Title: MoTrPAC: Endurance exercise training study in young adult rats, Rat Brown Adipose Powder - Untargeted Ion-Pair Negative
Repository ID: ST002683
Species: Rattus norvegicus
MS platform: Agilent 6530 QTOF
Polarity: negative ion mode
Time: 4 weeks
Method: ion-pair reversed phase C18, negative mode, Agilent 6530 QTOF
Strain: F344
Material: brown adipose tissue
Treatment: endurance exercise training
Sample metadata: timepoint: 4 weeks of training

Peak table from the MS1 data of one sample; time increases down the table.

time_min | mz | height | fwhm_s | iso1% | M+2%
14.23 | 1066.988 | 3.1e3 | 19 | - | -
14.23 | 280.145 | 3.1e3 | 11 | - | -
14.23 | 1046.983 | 2.9e3 | 9 | - | -
14.23 | 1090.997 | 2.9e3 | 25 | 102 | -
14.23 | 1022.991 | 2.8e3 | 21 | 101 | -
14.23 | 1064.992 | 2.8e3 | 30 | - | -
14.23 | 1006.990 | 2.8e3 | 28 | - | -
14.23 | 1072.998 | 2.7e3 | 10 | - | -
14.23 | 1026.000 | 2.7e3 | 36 | - | -
14.23 | 1045.996 | 2.6e3 | 9 | - | -
14.23 | 1003.996 | 2.6e3 | 37 | 89 | -
14.23 | 918.987 | 2.5e3 | 30 | - | -
14.23 | 1012.994 | 2.4e3 | 31 | - | -
14.23 | 1008.990 | 2.4e3 | 24 | - | -
14.23 | 988.984 | 2.3e3 | 10 | - | -
14.25 | 826.747 | 1.2e4 | 16 | - | -
14.25 | 1166.640 | 7.0e3 | 16 | - | -
14.25 | 1122.975 | 4.6e3 | 20 | - | -
14.25 | 1178.994 | 3.2e3 | 9 | - | -
14.25 | 1096.994 | 3.2e3 | 28 | 95 | -
14.25 | 1154.008 | 3.2e3 | 34 | - | -
14.25 | 1150.998 | 3.2e3 | 24 | - | -
14.25 | 1084.995 | 3.1e3 | 25 | - | -
14.25 | 1082.996 | 3.1e3 | 30 | - | -
14.25 | 1052.996 | 3.0e3 | 24 | - | -
14.25 | 1126.998 | 2.8e3 | 30 | 100 | -
14.25 | 468.264 | 2.7e3 | 31 | - | -
14.25 | 1010.995 | 2.6e3 | 18 | - | -
14.25 | 1041.000 | 2.5e3 | 24 | - | -
14.25 | 415.335 | 2.5e3 | 8 | - | -
14.25 | 988.992 | 2.4e3 | 29 | - | -
14.25 | 970.991 | 2.4e3 | 27 | - | -
14.25 | 981.997 | 2.3e3 | 16 | - | -
14.27 | 316.907 | 6.1e3 | 31 | - | -
14.27 | 494.261 | 3.9e3 | 6 | - | -
14.27 | 583.257 | 3.3e3 | 4 | - | -
14.27 | 1080.994 | 3.0e3 | 27 | - | -
14.27 | 1013.995 | 3.0e3 | 32 | - | -
14.27 | 1078.994 | 2.9e3 | 32 | - | -
14.27 | 1164.010 | 2.8e3 | 40 | - | -
